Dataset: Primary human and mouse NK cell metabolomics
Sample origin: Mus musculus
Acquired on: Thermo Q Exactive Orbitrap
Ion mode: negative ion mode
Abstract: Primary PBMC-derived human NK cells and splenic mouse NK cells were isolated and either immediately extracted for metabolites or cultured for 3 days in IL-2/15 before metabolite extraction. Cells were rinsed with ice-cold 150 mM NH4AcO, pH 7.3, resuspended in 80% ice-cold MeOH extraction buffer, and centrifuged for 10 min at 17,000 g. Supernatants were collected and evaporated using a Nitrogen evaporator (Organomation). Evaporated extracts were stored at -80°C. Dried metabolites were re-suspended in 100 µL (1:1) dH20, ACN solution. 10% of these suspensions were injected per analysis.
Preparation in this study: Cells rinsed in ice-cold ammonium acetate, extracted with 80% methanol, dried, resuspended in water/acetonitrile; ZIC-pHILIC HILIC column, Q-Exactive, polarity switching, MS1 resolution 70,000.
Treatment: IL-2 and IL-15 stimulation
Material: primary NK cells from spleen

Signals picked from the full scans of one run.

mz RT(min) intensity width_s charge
103.003 15.94 6.2e3 42 -
241.181 15.94 6.0e3 45 -
435.000 15.94 5.3e3 20 -
99.009 15.99 1.8e4 65 -
101.063 15.99 1.6e4 67 -
254.919 15.99 1.3e4 57 -
229.072 15.99 8.4e3 65 -
123.901 15.99 8.2e3 72 -
184.987 15.99 6.6e3 27 -
92.042 15.99 5.2e3 17 -
146.965 16.03 1.1e4 92 -
125.096 16.03 7.9e3 75 -
331.140 16.03 6.3e3 67 -
210.113 16.07 1.0e4 35 -
182.895 16.07 9.5e3 30 -
114.055 16.12 8.4e3 171 -
168.066 16.12 7.3e3 55 -
492.871 16.12 7.2e3 109 -
110.071 16.12 7.0e3 44 -
75.994 16.12 6.9e3 22 -
123.946 16.12 5.7e3 22 -
74.993 16.16 3.5e4 144 -
170.118 16.16 1.1e4 117 -
326.852 16.16 8.4e3 20 -
262.904 16.16 8.4e3 24 -
305.161 16.16 7.5e3 137 -
354.878 16.16 5.5e3 32 -
513.024 16.19 9.9e3 37 -
89.060 16.19 6.9e3 24 -
234.158 16.19 5.8e3 17 -
220.179 16.23 1.8e4 42 -
246.930 16.23 1.3e4 65 -
87.019 16.23 8.3e3 30 -
312.011 16.23 7.5e3 15 -
158.090 16.23 6.7e3 44 -
247.155 16.23 5.9e3 37 -
161.952 16.23 4.7e3 9 -
222.915 16.27 1.0e4 132 -
502.887 16.32 9.5e3 23 -
160.076 16.32 9.3e3 48 -
312.172 16.32 8.4e3 47 -
139.022 16.32 8.3e3 75 -
312.903 16.32 6.0e3 30 -
319.140 16.32 5.0e3 39 -
101.056 16.35 1.5e4 20 -
122.988 16.35 9.6e3 30 -
137.027 16.35 8.1e3 22 -
506.832 16.40 1.4e4 25 -
392.977 16.40 1.4e4 28 -
140.965 16.44 2.6e4 85 -
524.869 16.44 2.0e4 28 -
294.063 16.44 1.9e4 67 -
182.975 16.44 1.4e4 83 -
183.031 16.44 1.1e4 72 -
99.032 16.44 9.7e3 87 -
167.991 16.44 7.1e3 23 -
167.071 16.44 6.6e3 72 -
312.915 16.49 2.3e4 30 -
100.988 16.49 1.8e4 28 -
522.806 16.49 1.2e4 23 -
367.882 16.49 1.0e4 12 -
200.957 16.49 1.0e4 33 -
101.012 16.49 8.9e3 25 -
100.001 16.52 2.8e4 35 -
101.988 16.52 2.7e4 38 -
143.991 16.52 1.6e4 28 -
347.886 16.52 1.6e4 20 -
462.868 16.52 1.3e4 23 -
325.904 16.52 9.9e3 12 -
172.061 16.52 9.9e3 47 -
367.895 16.52 9.3e3 20 -
200.932 16.52 6.8e3 20 -
211.108 16.52 6.7e3 25 -
254.176 16.52 5.0e3 20 -
206.976 16.57 3.6e4 35 -
99.042 16.57 3.1e4 35 -
156.942 16.57 2.4e4 80 -
484.850 16.57 2.2e4 25 -
102.989 16.57 2.2e4 40 -
334.922 16.57 2.0e4 33 -
378.886 16.57 1.7e4 25 -
418.905 16.57 1.6e4 30 -
178.963 16.57 9.1e3 45 -
505.988 16.57 9.1e3 57 -
145.000 16.57 8.5e3 49 -
371.066 16.57 7.0e3 29 -
269.140 16.57 6.6e3 25 -
100.981 16.61 2.1e4 35 -
194.952 16.61 2.1e4 33 -
100.988 16.61 2.0e4 17 -
268.925 16.61 1.9e4 28 -
101.056 16.61 1.4e4 20 -
96.987 16.61 1.0e4 25 -
182.897 16.61 1.0e4 89 -
100.957 16.61 8.6e3 28 -
116.043 16.61 7.6e3 156 -
95.005 16.61 7.1e3 155 -
206.047 16.65 2.4e4 37 -
456.861 16.65 2.1e4 33 -
144.981 16.65 1.5e4 23 -
500.825 16.65 1.4e4 25 -
134.985 16.65 1.3e4 40 -
268.977 16.65 1.2e4 45 -
456.834 16.65 8.9e3 13 -
125.096 16.65 8.3e3 128 -
204.954 16.65 8.1e3 28 -
556.996 16.65 8.1e3 18 -
74.990 16.65 8.0e3 79 -
394.860 16.65 7.8e3 32 -
305.161 16.65 6.8e3 13 -
156.012 16.65 6.3e3 20 -
234.158 16.65 6.1e3 13 -
372.878 16.69 2.8e4 43 -
416.842 16.69 2.6e4 35 -
350.870 16.69 2.3e4 25 -
178.975 16.69 1.8e4 40 -
478.842 16.69 9.2e3 13 -
257.240 16.69 8.6e3 105 -
184.952 16.69 8.1e3 23 -
104.042 16.69 7.0e3 30 -
350.896 16.74 1.5e4 28 -
432.816 16.74 1.0e4 10 -
128.071 16.74 1.0e4 134 -
211.097 16.74 9.3e3 102 -
101.087 16.74 6.6e3 251 -
329.161 16.74 6.4e3 18 -
182.949 16.74 6.1e3 20 -
261.150 16.74 6.0e3 42 -
225.077 16.74 5.0e3 18 -
288.896 16.78 3.5e4 23 -
178.934 16.78 3.2e4 23 -
266.914 16.78 2.5e4 33 -
326.852 16.78 2.0e4 22 -
99.009 16.78 2.0e4 38 -
472.834 16.78 1.3e4 13 -
146.053 16.78 9.2e3 67 -
242.221 16.78 8.8e3 20 -
388.852 16.82 1.9e4 18 -
206.911 16.82 1.0e4 25 -
111.044 16.82 9.9e3 327 -
182.978 16.82 8.3e3 64 -
303.145 16.82 7.8e3 25 -
308.143 16.82 7.7e3 22 -
260.880 16.87 2.4e4 32 -
366.870 16.87 1.7e4 42 -
99.044 16.87 1.6e4 64 -
133.065 16.87 8.4e3 45 -
684.051 16.87 8.3e3 15 -
168.030 16.87 7.5e3 35 -
253.217 16.87 6.2e3 17 -
182.957 16.90 2.9e4 22 -
304.870 16.90 2.4e4 32 -
404.826 16.90 1.5e4 39 -
184.929 16.90 1.2e4 32 -
91.077 16.90 9.0e3 62 -
264.161 16.90 7.8e3 72 -
222.885 16.94 1.4e4 32 -
137.003 16.94 5.5e3 17 -
266.011 16.99 2.5e4 39 -
262.904 16.99 1.3e4 29 -
159.965 16.99 1.0e4 27 -
202.918 16.99 8.9e3 24 -
179.071 16.99 8.8e3 35 -
244.119 16.99 8.0e3 120 -
156.951 16.99 6.7e3 24 -
101.056 17.02 1.6e4 37 -
119.001 17.02 1.2e4 32 -
194.949 17.02 1.0e4 19 -
336.818 17.02 9.7e3 19 -
360.863 17.02 7.2e3 12 -
715.051 17.02 6.6e3 45 -
183.139 17.02 6.5e3 32 -
175.097 17.02 5.5e3 24 -
154.915 17.07 1.7e4 22 -
420.800 17.07 1.2e4 24 -
398.819 17.07 1.1e4 14 -
200.903 17.07 9.2e3 24 -
504.783 17.07 8.8e3 22 -
488.808 17.07 8.6e3 36 -
391.198 17.07 7.9e3 39 -
186.157 17.07 5.5e3 27 -
282.888 17.10 2.9e4 32 -
216.916 17.10 1.7e4 24 -
298.862 17.10 1.5e4 32 -
156.939 17.10 1.4e4 34 -
97.983 17.10 1.3e4 29 -
210.926 17.10 1.1e4 31 -
344.888 17.10 9.4e3 12 -
160.076 17.10 9.1e3 205 -
158.969 17.10 8.9e3 24 -
210.914 17.10 7.8e3 22 -
255.197 17.10 7.4e3 79 -
320.844 17.15 2.4e4 27 -
382.844 17.15 1.9e4 27 -
159.006 17.15 1.9e4 32 -
222.950 17.15 1.7e4 29 -
172.917 17.15 1.6e4 29 -
276.854 17.15 1.5e4 27 -
100.003 17.15 1.3e4 94 -
123.901 17.15 1.0e4 42 -
